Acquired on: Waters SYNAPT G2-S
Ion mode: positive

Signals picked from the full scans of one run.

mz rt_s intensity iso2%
139.050 76 2.4e4 -
275.110 76 2.1e4 -
271.092 76 1.8e4 -
177.102 76 1.6e4 -
260.149 76 8.3e3 -
122.025 76 7.9e3 -
229.155 77 1.0e5 1
438.197 77 1.5e4 -
256.082 77 1.2e4 -
184.097 77 1.0e4 -
144.066 78 1.0e4 -
140.071 78 9.3e3 -
153.041 79 3.5e4 -
338.087 80 4.4e4 -
215.049 80 2.1e4 -
290.135 80 1.8e4 -
313.140 80 1.3e4 -
295.129 80 1.0e4 -
226.119 80 8.4e3 -
162.055 80 7.8e3 -
198.076 80 7.1e3 -
166.072 81 8.5e4 -
262.165 81 6.1e4 -
298.114 81 8.3e3 -
174.149 81 7.6e3 -
283.139 83 3.4e4 -
112.076 83 1.9e4 -
152.057 83 1.7e4 -
297.108 83 1.4e4 -
150.091 83 1.2e4 -
239.101 83 8.7e3 -
282.145 83 7.0e3 -
285.156 84 1.4e5 -
350.124 84 1.5e4 -
282.149 84 8.7e3 -
254.102 85 6.5e4 -
245.150 85 3.7e4 -
199.108 85 2.6e4 -
473.176 85 2.1e4 -
281.149 85 1.9e4 -
